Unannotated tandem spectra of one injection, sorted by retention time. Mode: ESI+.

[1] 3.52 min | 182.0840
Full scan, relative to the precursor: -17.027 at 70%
| m/z | rel. int. |
|---|---|
| 54.9864 | 160 |
| 56.9652 | 33 |
| 68.0267 | 33 |
| 71.9532 | 82 |
| 83.0041 | 115 |
| 98.9790 | 999 |
| 99.9799 | 512 |
| 101.0097 | 49 |
| 111.0085 | 66 |
| 113.0478 | 49 |

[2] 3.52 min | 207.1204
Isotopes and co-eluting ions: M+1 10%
| m/z | rel. int. |
|---|---|
| 42.0342 | 77 |
| 77.0398 | 58 |
| 79.0548 | 73 |
| 93.0717 | 35 |
| 103.0582 | 360 |
| 107.0524 | 122 |
| 120.0828 | 999 |
| 131.0519 | 69 |
| 161.1111 | 32 |

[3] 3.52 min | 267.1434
| m/z | rel. int. |
|---|---|
| 56.0503 | 139 |
| 57.0724 | 139 |
| 74.0618 | 393 |
| 98.9874 | 139 |
| 103.0553 | 139 |
| 116.0863 | 139 |
| 120.0844 | 999 |
| 136.0671 | 139 |
| 151.0691 | 139 |
| 152.0639 | 208 |

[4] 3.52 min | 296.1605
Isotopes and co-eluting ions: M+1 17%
| m/z | rel. int. |
|---|---|
| 46.0664 | 402 |
| 60.0817 | 72 |
| 85.0316 | 999 |
| 109.0669 | 72 |
| 135.0477 | 252 |
| 136.0622 | 145 |
| 149.0274 | 72 |
| 153.0568 | 72 |
| 223.9749 | 72 |
| 237.0902 | 72 |

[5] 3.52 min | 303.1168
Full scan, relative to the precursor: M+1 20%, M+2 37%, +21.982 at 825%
| m/z | rel. int. |
|---|---|
| 135.0347 | 60 |
| 152.0605 | 999 |

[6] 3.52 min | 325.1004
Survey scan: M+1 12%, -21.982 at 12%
| m/z | rel. int. |
|---|---|
| 98.9776 | 51 |
| 152.0657 | 51 |
| 174.0419 | 999 |
| 198.9828 | 79 |
| 217.0010 | 21 |
| 242.9952 | 21 |

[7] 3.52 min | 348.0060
| m/z | rel. int. |
|---|---|
| 41.9377 | 250 |
| 90.9151 | 250 |
| 98.9874 | 749 |
| 118.0463 | 250 |
| 126.0994 | 250 |
| 136.0753 | 250 |
| 145.1025 | 250 |
| 152.0570 | 250 |
| 174.0419 | 999 |
| 287.9807 | 500 |

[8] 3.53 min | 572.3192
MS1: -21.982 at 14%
| m/z | rel. int. |
|---|---|
| 51.9400 | 250 |
| 95.0864 | 250 |
| 101.9980 | 250 |
| 106.1469 | 250 |
| 107.0858 | 250 |
| 119.0946 | 250 |
| 119.9150 | 250 |
| 184.9499 | 250 |
| 200.9363 | 250 |
| 387.3098 | 999 |

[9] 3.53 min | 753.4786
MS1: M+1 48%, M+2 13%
| m/z | rel. int. |
|---|---|
| 63.0087 | 44 |
| 184.0737 | 218 |
| 387.3043 | 87 |
| 666.4538 | 87 |
| 675.4964 | 422 |
| 675.7046 | 87 |
| 709.4734 | 131 |
| 717.0551 | 87 |
| 722.8434 | 87 |
| 753.4758 | 999 |

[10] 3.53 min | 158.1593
| m/z | rel. int. |
|---|---|
| 46.0283 | 200 |
| 54.9854 | 400 |
| 56.9673 | 200 |
| 57.8960 | 599 |
| 58.0683 | 999 |
| 59.0513 | 200 |
| 70.0703 | 400 |
| 84.0856 | 799 |
| 98.9832 | 400 |
| 126.9688 | 400 |

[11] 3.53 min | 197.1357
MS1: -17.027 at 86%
| m/z | rel. int. |
|---|---|
| 46.0673 | 49 |
| 84.0805 | 55 |
| 109.0552 | 24 |
| 110.0363 | 196 |
| 134.1005 | 37 |
| 135.0347 | 368 |
| 152.0605 | 999 |

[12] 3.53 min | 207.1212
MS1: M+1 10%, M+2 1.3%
| m/z | rel. int. |
|---|---|
| 42.0351 | 85 |
| 79.0548 | 64 |
| 91.0572 | 21 |
| 93.0717 | 24 |
| 103.0567 | 265 |
| 107.0509 | 64 |
| 120.0844 | 999 |
| 131.0519 | 34 |
| 161.1146 | 37 |

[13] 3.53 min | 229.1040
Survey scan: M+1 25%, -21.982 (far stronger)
| m/z | rel. int. |
|---|---|
| 56.0440 | 138 |
| 79.0586 | 276 |
| 82.9989 | 138 |
| 89.9875 | 138 |
| 93.0676 | 138 |
| 102.9270 | 138 |
| 103.0582 | 276 |
| 107.0524 | 276 |
| 120.0828 | 999 |
| 146.9280 | 414 |

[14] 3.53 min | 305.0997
| m/z | rel. int. |
|---|---|
| 46.0645 | 500 |
| 51.0053 | 500 |
| 98.9804 | 500 |
| 114.0677 | 500 |
| 123.0969 | 500 |
| 147.0030 | 500 |
| 152.0553 | 500 |
| 153.0655 | 999 |
| 178.9014 | 500 |
| 202.0574 | 500 |

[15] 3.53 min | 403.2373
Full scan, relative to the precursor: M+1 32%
| m/z | rel. int. |
|---|---|
| 45.0005 | 103 |
| 54.0443 | 103 |
| 86.0989 | 103 |
| 152.0553 | 103 |
| 173.8584 | 103 |
| 179.0781 | 103 |
| 196.9441 | 103 |
| 216.7610 | 103 |
| 252.1807 | 999 |
| 260.9778 | 103 |

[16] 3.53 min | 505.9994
| m/z | rel. int. |
|---|---|
| 80.1016 | 500 |
| 99.1049 | 500 |
| 100.9899 | 500 |
| 122.9971 | 500 |
| 124.9892 | 500 |
| 195.9258 | 500 |
| 237.8482 | 500 |
| 252.0290 | 500 |
| 252.1830 | 500 |
| 300.9448 | 999 |

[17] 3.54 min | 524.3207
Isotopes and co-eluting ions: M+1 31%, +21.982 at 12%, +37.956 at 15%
| m/z | rel. int. |
|---|---|
| 83.0873 | 44 |
| 88.0423 | 26 |
| 95.0891 | 26 |
| 339.3012 | 999 |
| 352.3022 | 44 |

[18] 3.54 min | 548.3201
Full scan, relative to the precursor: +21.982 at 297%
| m/z | rel. int. |
|---|---|
| 81.0705 | 93 |
| 88.0423 | 47 |
| 95.0933 | 47 |
| 97.1005 | 47 |
| 100.9885 | 47 |
| 123.1171 | 47 |
| 125.0914 | 47 |
| 182.8212 | 47 |
| 339.3090 | 999 |
| 363.2968 | 276 |

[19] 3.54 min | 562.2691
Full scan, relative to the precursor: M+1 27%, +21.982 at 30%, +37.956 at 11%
| m/z | rel. int. |
|---|---|
| 54.0546 | 81 |
| 116.0546 | 81 |
| 223.9560 | 81 |
| 244.7663 | 81 |
| 292.8232 | 81 |
| 328.0853 | 81 |
| 363.2915 | 163 |
| 457.2180 | 999 |
| 475.2239 | 510 |
| 532.2646 | 163 |

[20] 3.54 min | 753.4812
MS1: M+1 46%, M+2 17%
| m/z | rel. int. |
|---|---|
| 86.0989 | 52 |
| 184.0756 | 231 |
| 348.0340 | 52 |
| 457.2120 | 52 |
| 475.2362 | 52 |
| 666.4393 | 103 |
| 675.4964 | 160 |
| 704.6303 | 52 |
| 709.4884 | 77 |
| 753.4758 | 999 |

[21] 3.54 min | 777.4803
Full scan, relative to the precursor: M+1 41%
| m/z | rel. int. |
|---|---|
| 54.0753 | 157 |
| 65.9094 | 157 |
| 110.0289 | 157 |
| 127.9033 | 157 |
| 170.1683 | 157 |
| 184.0794 | 470 |
| 666.4429 | 313 |
| 675.4964 | 626 |
| 709.4996 | 313 |
| 753.4911 | 999 |

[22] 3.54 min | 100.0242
| m/z | rel. int. |
|---|---|
| 41.0297 | 428 |
| 42.0314 | 500 |
| 43.0193 | 500 |
| 44.0141 | 428 |
| 47.9869 | 500 |
| 58.0297 | 500 |
| 58.9972 | 999 |
| 71.9543 | 500 |
| 82.0527 | 500 |
| 96.9812 | 500 |

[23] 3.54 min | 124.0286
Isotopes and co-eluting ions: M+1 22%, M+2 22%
| m/z | rel. int. |
|---|---|
| 42.0350 | 999 |
| 78.0358 | 39 |
| 82.9962 | 55 |
| 111.0097 | 33 |

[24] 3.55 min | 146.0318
| m/z | rel. int. |
|---|---|
| 57.9879 | 70 |
| 58.9972 | 999 |
| 86.9930 | 69 |
| 100.0232 | 569 |
| 105.0002 | 38 |

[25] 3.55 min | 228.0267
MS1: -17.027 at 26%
| m/z | rel. int. |
|---|---|
| 40.9623 | 400 |
| 57.9890 | 599 |
| 58.9982 | 999 |
| 70.0689 | 200 |
| 80.0310 | 200 |
| 82.9962 | 200 |
| 98.0944 | 200 |
| 98.9746 | 599 |
| 100.0218 | 799 |
| 102.0432 | 200 |

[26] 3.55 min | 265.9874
| m/z | rel. int. |
|---|---|
| 100.0429 | 176 |
| 106.0628 | 176 |
| 115.1296 | 176 |
| 136.0619 | 999 |
| 137.0703 | 176 |
| 139.9881 | 176 |
| 142.9551 | 176 |
| 148.0764 | 176 |
| 150.0599 | 440 |
| 152.0584 | 176 |

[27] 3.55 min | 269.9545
| m/z | rel. int. |
|---|---|
| 70.0948 | 200 |
| 85.1040 | 200 |
| 100.8669 | 400 |
| 109.1034 | 200 |
| 137.0506 | 400 |
| 138.0527 | 999 |
| 146.9175 | 400 |
| 157.0851 | 400 |
| 223.9681 | 400 |
| 266.1862 | 400 |

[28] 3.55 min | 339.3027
| m/z | rel. int. |
|---|---|
| 98.9760 | 243 |
| 152.0636 | 28 |
| 198.9704 | 28 |
| 214.9600 | 47 |
| 256.9742 | 999 |
| 274.9891 | 37 |

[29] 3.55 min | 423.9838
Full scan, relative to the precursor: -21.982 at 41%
| m/z | rel. int. |
|---|---|
| 50.0512 | 186 |
| 53.0651 | 186 |
| 85.8733 | 186 |
| 97.9427 | 186 |
| 98.9802 | 186 |
| 115.9529 | 186 |
| 240.9877 | 373 |
| 256.9742 | 999 |
| 300.9417 | 373 |
| 341.9850 | 373 |

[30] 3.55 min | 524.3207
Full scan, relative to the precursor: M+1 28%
| m/z | rel. int. |
|---|---|
| 339.3004 | 999 |

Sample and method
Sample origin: Homo sapiens
MS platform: ABI Sciex 6600 TripleTOF
Study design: Untargeted metabolomics of MCF-7 breast cancer cells comparing control cells with YEATS4 knockdown cells. The study tests how this histone crotonylation reader affects fatty acid metabolism. Pooled QC samples were also run.
Sample: material: breast cancer cells; strain: MCF-7; genotype: wild type; chromatography: Reversed phase; ACQUITY UPLC BEH Amide (100 x 2.1mm,1.7um)
Title: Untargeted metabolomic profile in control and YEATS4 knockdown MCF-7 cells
